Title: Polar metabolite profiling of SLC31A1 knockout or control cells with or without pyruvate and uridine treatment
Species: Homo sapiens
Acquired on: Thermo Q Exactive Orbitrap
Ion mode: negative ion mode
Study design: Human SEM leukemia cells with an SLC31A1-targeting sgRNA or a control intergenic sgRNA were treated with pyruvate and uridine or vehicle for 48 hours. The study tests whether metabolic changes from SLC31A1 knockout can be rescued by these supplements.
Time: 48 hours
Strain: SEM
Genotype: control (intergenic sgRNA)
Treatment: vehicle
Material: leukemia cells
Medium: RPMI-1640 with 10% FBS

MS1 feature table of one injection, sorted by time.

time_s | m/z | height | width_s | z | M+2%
129 | 269.076 | 7.9e4 | 8 | - | -
130 | 561.970 | 7.8e4 | 14 | 1 | -
130 | 129.092 | 6.9e5 | 18 | 1 | -
130 | 570.041 | 1.4e5 | 9 | 1 | 20
130 | 226.181 | 1.2e5 | 35 | - | -
130 | 745.562 | 1.1e5 | 37 | - | -
130 | 449.048 | 8.1e4 | 12 | - | -
130 | 201.982 | 7.8e4 | 20 | - | -
132 | 228.161 | 1.9e5 | 12 | - | -
132 | 207.012 | 1.8e5 | 14 | - | -
132 | 151.010 | 1.2e5 | 17 | - | -
132 | 153.023 | 1.2e5 | 14 | - | -
132 | 149.042 | 1.1e5 | 11 | - | -
132 | 151.993 | 1.1e5 | 8 | - | -
132 | 668.970 | 1.0e5 | 41 | - | -
132 | 71.890 | 9.4e4 | 6 | - | -
132 | 318.985 | 9.2e4 | 6 | - | -
132 | 130.017 | 8.2e4 | 15 | - | -
133 | 112.988 | 1.2e5 | 6 | - | -
133 | 154.088 | 8.6e4 | 22 | - | -
134 | 468.954 | 1.8e5 | 9 | - | -
135 | 125.988 | 1.3e6 | 12 | 1 | 29
135 | 199.976 | 1.2e6 | 11 | 1 | 36
135 | 126.996 | 9.4e5 | 11 | - | -
135 | 277.029 | 3.7e5 | 11 | 1 | -
135 | 192.013 | 3.7e5 | 11 | - | -
135 | 141.983 | 3.5e5 | 8 | - | -
135 | 197.013 | 3.4e5 | 12 | - | -
135 | 128.993 | 3.1e5 | 9 | - | -
135 | 179.056 | 2.2e5 | 11 | - | -
135 | 143.980 | 1.4e5 | 11 | - | -
135 | 206.005 | 1.3e5 | 9 | - | -
135 | 213.964 | 1.2e5 | 11 | - | -
135 | 199.009 | 1.1e5 | 6 | - | -
135 | 112.999 | 7.8e4 | 8 | - | -
136 | 503.982 | 5.7e5 | 8 | 1 | 10
136 | 236.002 | 5.1e5 | 11 | - | -
136 | 279.992 | 1.9e5 | 9 | - | -
136 | 129.056 | 1.4e6 | 12 | 1 | -
136 | 182.046 | 4.3e5 | 11 | - | -
136 | 483.023 | 1.7e5 | 22 | - | -
136 | 312.996 | 1.5e5 | 6 | - | -
136 | 224.986 | 1.2e5 | 21 | - | -
136 | 173.018 | 1.1e5 | 12 | - | -
136 | 138.056 | 9.2e4 | 6 | - | -
136 | 527.034 | 8.5e4 | 12 | - | -
136 | 176.036 | 8.2e4 | 8 | - | -
137 | 515.981 | 2.0e5 | 8 | 1 | -
137 | 518.052 | 1.2e5 | 6 | - | -
138 | 661.058 | 1.0e6 | 8 | 1 | 13
138 | 115.076 | 9.2e5 | 11 | - | -
138 | 151.051 | 7.1e5 | 9 | - | -
138 | 475.111 | 6.2e5 | 5 | 1 | -
138 | 178.984 | 4.7e5 | 11 | - | -
138 | 148.988 | 4.1e5 | 12 | - | -
138 | 107.061 | 3.8e5 | 11 | - | -
138 | 137.024 | 2.5e5 | 12 | - | -
138 | 123.010 | 1.9e5 | 8 | - | -
138 | 167.046 | 1.8e5 | 6 | - | -
138 | 259.034 | 1.6e5 | 10 | - | -
138 | 497.093 | 1.5e5 | 9 | - | -
138 | 172.991 | 1.1e5 | 8 | - | -
138 | 229.024 | 1.0e5 | 12 | - | -
138 | 151.001 | 1.0e5 | 8 | - | -
138 | 285.995 | 9.9e4 | 14 | - | -
138 | 147.986 | 9.4e4 | 9 | - | -
138 | 119.035 | 8.8e4 | 8 | - | -
138 | 419.003 | 7.6e4 | 15 | 1 | -
139 | 396.034 | 9.0e4 | 15 | - | -
139 | 421.017 | 7.6e4 | 6 | - | -
139 | 136.054 | 5.5e5 | 9 | - | -
139 | 133.041 | 4.1e5 | 11 | - | -
139 | 157.087 | 1.3e5 | 35 | - | -
139 | 290.991 | 9.0e4 | 21 | - | -
139 | 196.007 | 7.6e4 | 18 | - | -
141 | 182.987 | 4.3e5 | 17 | - | -
141 | 177.031 | 2.1e5 | 23 | - | -
141 | 93.035 | 1.8e5 | 47 | - | -
141 | 139.023 | 1.5e5 | 33 | - | -
141 | 146.025 | 9.9e4 | 40 | - | -
141 | 347.018 | 9.6e4 | 12 | - | -
141 | 126.020 | 9.1e4 | 14 | - | -
141 | 605.971 | 9.0e4 | 12 | - | -
141 | 312.172 | 7.5e4 | 5 | - | -
142 | 381.981 | 1.1e6 | 15 | 1 | -
142 | 413.942 | 1.9e5 | 14 | 1 | 8
142 | 117.046 | 1.2e5 | 17 | - | -
142 | 818.560 | 9.2e4 | 11 | - | -
144 | 201.982 | 8.3e4 | 6 | - | -
145 | 647.991 | 8.6e5 | 36 | - | -
145 | 648.986 | 5.0e5 | 36 | 1 | -
145 | 849.007 | 1.3e5 | 17 | - | -
145 | 166.015 | 1.1e5 | 26 | - | -
145 | 89.027 | 9.8e4 | 17 | - | -
145 | 383.977 | 9.5e4 | 15 | - | -
145 | 121.997 | 8.6e4 | 11 | - | -
145 | 114.056 | 8.5e4 | 17 | - | -
145 | 704.000 | 8.5e4 | 6 | - | -
145 | 173.119 | 8.1e4 | 45 | - | -
145 | 145.051 | 7.5e4 | 8 | - | -
145 | 164.036 | 7.4e4 | 12 | - | -
147 | 121.041 | 1.3e6 | 29 | - | -
147 | 147.057 | 7.0e5 | 21 | - | -
147 | 135.062 | 2.5e5 | 21 | - | -
147 | 178.929 | 1.7e5 | 18 | - | -
147 | 148.946 | 1.5e5 | 14 | - | -
147 | 135.100 | 7.6e4 | 8 | - | -
148 | 128.009 | 2.5e5 | 12 | - | -
148 | 123.010 | 1.8e5 | 6 | - | -
148 | 192.067 | 1.8e5 | 21 | - | -
148 | 151.001 | 1.4e5 | 14 | - | -
148 | 167.046 | 1.4e5 | 12 | - | -
148 | 168.013 | 1.1e5 | 26 | - | -
148 | 210.023 | 1.1e5 | 12 | - | -
148 | 154.963 | 9.8e4 | 14 | - | -
148 | 290.061 | 8.4e4 | 15 | - | -
148 | 168.966 | 7.9e4 | 11 | - | -
150 | 126.012 | 7.6e5 | 14 | - | -
150 | 178.981 | 1.8e5 | 29 | - | -
150 | 150.998 | 1.4e5 | 30 | - | -
150 | 205.160 | 1.1e5 | 27 | - | -
150 | 147.066 | 1.0e5 | 14 | - | -
150 | 260.050 | 8.9e4 | 5 | - | -
150 | 435.033 | 8.1e4 | 6 | - | -
150 | 119.062 | 7.8e4 | 12 | - | -
150 | 411.039 | 7.6e4 | 17 | - | -
151 | 261.937 | 6.5e5 | 14 | - | -
151 | 113.024 | 4.8e5 | 54 | - | -
151 | 91.022 | 4.0e5 | 117 | - | -
151 | 148.988 | 3.6e5 | 14 | - | -
151 | 138.002 | 1.7e5 | 32 | - | -
151 | 171.067 | 9.8e4 | 15 | - | -
151 | 154.088 | 7.6e4 | 8 | - | -
152 | 549.959 | 1.6e5 | 20 | - | -
153 | 83.014 | 7.0e5 | 39 | - | -
153 | 310.003 | 2.2e5 | 16 | 1 | -
153 | 247.073 | 1.6e5 | 20 | - | -
153 | 176.028 | 1.0e5 | 26 | - | -
153 | 822.584 | 8.6e4 | 6 | - | -
153 | 114.020 | 8.4e4 | 8 | - | -
153 | 135.098 | 8.0e4 | 24 | - | -
153 | 148.060 | 7.8e4 | 11 | - | -
153 | 135.015 | 7.5e4 | 12 | - | -
154 | 364.061 | 1.2e6 | 24 | - | -
154 | 224.978 | 7.5e5 | 39 | - | -
154 | 279.045 | 1.4e5 | 29 | - | -
154 | 112.004 | 9.5e4 | 9 | - | -
154 | 722.517 | 7.7e4 | 14 | - | -
154 | 185.155 | 7.6e4 | 6 | - | -
156 | 179.992 | 4.4e5 | 69 | - | -
156 | 123.011 | 2.2e5 | 8 | - | -
156 | 223.980 | 1.3e5 | 29 | - | -
156 | 121.999 | 1.2e5 | 11 | - | -
157 | 179.003 | 1.9e5 | 21 | - | -
157 | 365.065 | 1.8e5 | 24 | - | -
157 | 209.009 | 1.6e5 | 27 | - | -
157 | 399.943 | 1.0e5 | 23 | - | -
157 | 219.078 | 9.0e4 | 24 | - | -
157 | 152.035 | 8.2e4 | 12 | - | -
159 | 133.995 | 4.5e5 | 63 | - | -
159 | 148.988 | 4.2e5 | 21 | - | -
159 | 121.983 | 3.2e5 | 60 | - | -
159 | 149.002 | 1.6e5 | 33 | - | -
159 | 140.035 | 1.1e5 | 24 | - | -
159 | 196.007 | 7.8e4 | 6 | - | -
159 | 225.981 | 7.7e4 | 5 | - | -
160 | 148.999 | 3.9e5 | 62 | - | -
160 | 468.953 | 3.9e5 | 27 | - | -
160 | 144.030 | 2.6e5 | 26 | - | -
160 | 449.970 | 2.6e5 | 36 | 1 | -
160 | 172.958 | 1.5e5 | 6 | - | -
160 | 112.988 | 1.5e5 | 6 | - | -
160 | 121.998 | 1.0e5 | 11 | - | -
160 | 71.890 | 9.3e4 | 6 | - | -
160 | 132.013 | 7.8e4 | 6 | - | -
160 | 194.006 | 7.4e4 | 14 | - | -
162 | 194.011 | 1.4e6 | 82 | - | -
162 | 179.000 | 5.0e5 | 66 | - | -
162 | 149.000 | 4.4e5 | 63 | - | -
162 | 149.994 | 4.0e5 | 73 | - | -
162 | 179.056 | 2.9e5 | 35 | - | -
162 | 139.023 | 2.0e5 | 34 | - | -
162 | 149.043 | 2.0e5 | 17 | - | -
162 | 102.002 | 1.2e5 | 11 | - | -
162 | 193.017 | 1.2e5 | 33 | - | -
162 | 116.014 | 1.1e5 | 17 | - | -
162 | 178.926 | 8.9e4 | 9 | - | -
162 | 751.554 | 8.3e4 | 15 | - | -
162 | 153.067 | 7.8e4 | 8 | - | -
162 | 151.040 | 7.8e4 | 11 | - | -
163 | 220.019 | 1.3e6 | 68 | - | -
163 | 407.002 | 3.1e5 | 23 | - | -
163 | 151.993 | 2.7e5 | 41 | - | -
163 | 135.002 | 2.2e5 | 56 | - | -
163 | 130.931 | 1.7e5 | 30 | - | -
163 | 132.929 | 1.4e5 | 12 | - | -
163 | 792.547 | 9.4e4 | 6 | - | -
163 | 211.073 | 8.5e4 | 12 | - | -
163 | 277.083 | 7.9e4 | 5 | - | -
164 | 339.030 | 2.3e5 | 20 | - | -
165 | 136.994 | 1.1e6 | 78 | - | -
165 | 533.992 | 4.5e5 | 12 | 1 | 18
165 | 124.994 | 3.5e5 | 27 | - | -
165 | 174.997 | 2.0e5 | 38 | - | -
165 | 84.009 | 1.7e5 | 39 | - | -
165 | 173.018 | 1.4e5 | 41 | - | -
165 | 181.062 | 1.4e5 | 20 | - | -
165 | 130.017 | 1.2e5 | 24 | - | -
165 | 115.040 | 1.2e5 | 36 | - | -
165 | 399.058 | 1.1e5 | 12 | - | -
165 | 196.007 | 9.7e4 | 6 | - | -
165 | 734.010 | 8.3e4 | 11 | - | -
165 | 219.041 | 7.9e4 | 8 | - | -
166 | 366.971 | 7.5e5 | 24 | - | -
166 | 100.040 | 6.0e5 | 15 | - | -
166 | 353.050 | 3.9e5 | 17 | 1 | -
166 | 491.884 | 1.3e5 | 18 | - | -
166 | 201.973 | 1.1e5 | 23 | - | -
166 | 415.008 | 9.7e4 | 21 | - | -
166 | 222.015 | 8.4e4 | 8 | - | -
166 | 90.035 | 7.6e4 | 9 | - | -
166 | 588.053 | 7.4e4 | 21 | - | -
166 | 522.083 | 7.3e4 | 23 | - | -
168 | 122.995 | 6.9e5 | 64 | - | -
168 | 178.984 | 5.0e5 | 18 | - | -
168 | 101.061 | 4.2e5 | 24 | - | -
168 | 190.055 | 3.2e5 | 18 | - | -
168 | 149.991 | 2.2e5 | 38 | - | -
168 | 178.929 | 2.2e5 | 27 | - | -
168 | 116.035 | 2.1e5 | 18 | - | -
168 | 148.946 | 2.1e5 | 23 | - | -
168 | 162.993 | 2.0e5 | 59 | - | -
168 | 98.025 | 1.6e5 | 51 | - | -
168 | 150.998 | 1.3e5 | 24 | - | -
168 | 163.985 | 1.3e5 | 14 | - | -
168 | 149.004 | 1.2e5 | 6 | - | -
168 | 178.051 | 1.1e5 | 14 | - | -
168 | 348.978 | 9.5e4 | 9 | - | -
168 | 383.976 | 9.0e4 | 9 | - | -
168 | 297.026 | 8.8e4 | 14 | - | -
168 | 521.992 | 8.7e4 | 17 | 1 | -
168 | 225.981 | 8.4e4 | 6 | - | -
169 | 121.030 | 8.7e5 | 27 | - | -
169 | 397.947 | 6.3e5 | 24 | - | -
169 | 179.003 | 1.8e5 | 8 | - | -
169 | 442.933 | 1.3e5 | 30 | 1 | -
169 | 297.047 | 1.1e5 | 5 | - | -
169 | 194.007 | 1.0e5 | 11 | - | -
169 | 121.998 | 8.7e4 | 8 | - | -
169 | 114.020 | 7.7e4 | 8 | - | -
169 | 213.982 | 7.5e4 | 11 | - | -
171 | 563.021 | 1.1e5 | 18 | - | -
171 | 213.041 | 9.1e4 | 6 | - | -
172 | 133.041 | 2.0e5 | 25 | - | -
172 | 287.997 | 1.4e5 | 21 | - | -
172 | 112.988 | 1.3e5 | 8 | - | -
172 | 253.047 | 1.0e5 | 14 | - | -
172 | 291.983 | 8.0e4 | 23 | - | -
174 | 490.881 | 6.5e5 | 21 | - | -
174 | 378.989 | 6.1e5 | 21 | 1 | -
174 | 256.046 | 4.5e5 | 30 | 1 | -
174 | 148.988 | 4.4e5 | 16 | - | -
174 | 383.966 | 3.3e5 | 18 | - | -
174 | 180.996 | 2.9e5 | 63 | - | -
174 | 321.966 | 1.9e5 | 16 | - | -
174 | 492.877 | 1.6e5 | 18 | 1 | -
174 | 130.051 | 1.0e5 | 51 | - | -
174 | 186.114 | 9.9e4 | 12 | - | -
174 | 142.051 | 9.9e4 | 17 | - | -
174 | 223.025 | 9.6e4 | 5 | - | -
174 | 287.041 | 8.5e4 | 22 | - | -
174 | 368.967 | 7.9e4 | 14 | - | -
174 | 71.890 | 7.8e4 | 12 | - | -
174 | 522.854 | 7.5e4 | 6 | - | -
174 | 259.034 | 7.4e4 | 18 | - | -
175 | 290.979 | 5.4e5 | 25 | - | -
175 | 179.989 | 3.8e5 | 65 | - | -
175 | 480.891 | 1.4e5 | 10 | - | -
175 | 177.997 | 1.0e5 | 15 | - | -
175 | 163.985 | 9.6e4 | 6 | - | -
177 | 166.999 | 4.1e5 | 22 | - | -
177 | 123.008 | 2.6e5 | 11 | - | -
177 | 151.993 | 2.1e5 | 6 | - | -
177 | 209.057 | 1.6e5 | 26 | - | -
177 | 89.027 | 1.2e5 | 24 | - | -
177 | 179.046 | 1.2e5 | 23 | - | -
177 | 117.056 | 9.9e4 | 11 | - | -
177 | 381.012 | 8.9e4 | 9 | - | -
177 | 233.155 | 8.4e4 | 3 | - | -
177 | 137.998 | 8.1e4 | 6 | - | -
178 | 458.976 | 7.5e4 | 16 | - | -
178 | 167.994 | 1.5e6 | 16 | 1 | -
178 | 128.035 | 7.1e5 | 82 | - | -
178 | 382.973 | 5.0e5 | 24 | - | -
178 | 257.030 | 4.5e5 | 15 | - | -
178 | 148.989 | 3.4e5 | 7 | - | -
178 | 186.005 | 2.7e5 | 15 | - | -
178 | 149.043 | 1.8e5 | 14 | - | -
178 | 106.996 | 1.3e5 | 7 | - | -
178 | 337.980 | 1.1e5 | 10 | - | -
178 | 193.062 | 1.1e5 | 24 | - | -
178 | 129.031 | 1.0e5 | 17 | - | -
178 | 164.036 | 9.2e4 | 6 | - | -
178 | 185.112 | 8.8e4 | 9 | - | -
178 | 146.025 | 7.8e4 | 7 | - | -
178 | 204.977 | 7.8e4 | 6 | - | -
180 | 205.160 | 1.0e5 | 6 | - | -
180 | 231.954 | 9.6e4 | 3 | - | -
181 | 152.971 | 1.3e6 | 34 | - | -
181 | 136.060 | 1.0e6 | 21 | - | -
181 | 124.003 | 1.9e5 | 59 | - | -
181 | 179.003 | 1.6e5 | 13 | - | -
181 | 148.946 | 1.6e5 | 16 | - | -
181 | 414.919 | 1.4e5 | 25 | - | -
183 | 153.988 | 2.3e5 | 10 | - | -
183 | 404.930 | 1.4e5 | 7 | - | -
183 | 96.977 | 1.3e5 | 6 | - | -
183 | 413.030 | 1.1e5 | 7 | - | -
183 | 166.071 | 1.1e5 | 6 | - | -
183 | 184.894 | 9.1e4 | 6 | - | -
184 | 135.030 | 1.3e6 | 21 | - | -
184 | 117.019 | 1.1e6 | 16 | - | -
184 | 161.009 | 6.1e5 | 13 | - | -
184 | 184.952 | 2.8e5 | 7 | - | -
184 | 171.030 | 2.5e5 | 15 | - | -
184 | 169.008 | 2.0e5 | 9 | - | -
184 | 126.990 | 1.4e5 | 6 | - | -
186 | 89.024 | 1.1e6 | 18 | - | -
186 | 260.923 | 3.4e5 | 24 | - | -
186 | 118.030 | 2.6e5 | 50 | - | -
186 | 552.935 | 1.6e5 | 9 | - | -
186 | 177.997 | 1.3e5 | 6 | - | -
186 | 194.007 | 1.1e5 | 7 | - | -
186 | 672.911 | 9.7e4 | 12 | - | -
186 | 255.062 | 9.6e4 | 4 | - | -
187 | 396.999 | 1.0e6 | 22 | 1 | -
187 | 151.964 | 9.0e5 | 36 | - | -
187 | 169.014 | 4.4e5 | 15 | - | -
187 | 178.986 | 2.7e5 | 6 | - | -
187 | 448.921 | 2.3e5 | 15 | - | -
187 | 106.996 | 2.0e5 | 7 | - | -
187 | 112.987 | 1.8e5 | 6 | - | -
187 | 125.997 | 1.7e5 | 9 | - | -
187 | 332.006 | 1.5e5 | 9 | - | -
187 | 191.020 | 1.5e5 | 15 | - | -
187 | 173.009 | 1.4e5 | 10 | - | -
187 | 83.991 | 1.3e5 | 12 | - | -
188 | 367.971 | 9.6e5 | 27 | 1 | -
188 | 426.985 | 4.1e5 | 5 | - | -
188 | 295.964 | 1.6e5 | 13 | - | -
188 | 426.843 | 1.3e5 | 6 | - | -
188 | 428.874 | 1.2e5 | 10 | - | -
189 | 430.930 | 9.2e5 | 38 | - | -
189 | 150.986 | 6.6e5 | 34 | - | -
189 | 426.976 | 4.0e5 | 12 | - | -
189 | 71.014 | 3.4e5 | 15 | - | -
189 | 427.175 | 3.1e5 | 4 | - | -
189 | 392.987 | 2.7e5 | 25 | - | -
189 | 269.030 | 2.0e5 | 13 | - | -
189 | 149.043 | 1.6e5 | 12 | - | -
189 | 141.019 | 1.4e5 | 18 | - | -
189 | 187.964 | 1.2e5 | 6 | - | -
190 | 426.968 | 1.1e6 | 13 | - | -
190 | 426.907 | 1.0e6 | 21 | - | -
190 | 123.986 | 8.3e5 | 13 | - | -
190 | 155.963 | 4.7e5 | 10 | - | -
190 | 153.989 | 4.4e5 | 7 | - | -
190 | 87.045 | 2.5e5 | 13 | - | -
190 | 140.971 | 1.8e5 | 9 | - | -
192 | 184.970 | 4.3e5 | 15 | - | -
192 | 106.995 | 3.5e5 | 7 | - | -
192 | 152.996 | 3.2e5 | 10 | - | -
192 | 106.736 | 2.7e5 | 16 | - | -
192 | 151.993 | 2.6e5 | 15 | - | -
192 | 462.901 | 2.1e5 | 24 | - | -
192 | 108.995 | 1.9e5 | 13 | - | -
192 | 299.041 | 1.3e5 | 3 | - | -
193 | 366.979 | 1.3e6 | 25 | - | -
193 | 427.162 | 1.7e5 | 6 | - | -
193 | 366.969 | 4.0e5 | 7 | - | -
193 | 154.015 | 4.0e5 | 25 | - | -
193 | 92.014 | 3.0e5 | 15 | - | -
193 | 127.976 | 2.5e5 | 10 | - | -
193 | 153.039 | 1.9e5 | 12 | - | -
193 | 136.990 | 1.7e5 | 13 | - | -
193 | 185.028 | 1.6e5 | 13 | - | -
193 | 323.983 | 1.0e5 | 10 | - | -
194 | 431.934 | 1.6e5 | 18 | - | -
195 | 114.968 | 5.5e5 | 19 | - | -
195 | 136.004 | 5.4e5 | 21 | - | -
195 | 155.976 | 4.4e5 | 15 | - | -
195 | 200.956 | 4.2e5 | 18 | - | -
195 | 148.024 | 3.2e5 | 49 | - | -
195 | 82.996 | 2.6e5 | 10 | - | -
196 | 294.961 | 1.3e6 | 46 | - | -
196 | 106.996 | 7.9e5 | 4 | - | -
196 | 147.030 | 5.5e5 | 15 | - | -
196 | 277.996 | 5.3e5 | 4 | - | -
196 | 520.963 | 5.0e5 | 14 | - | -
196 | 229.954 | 4.3e5 | 19 | - | -
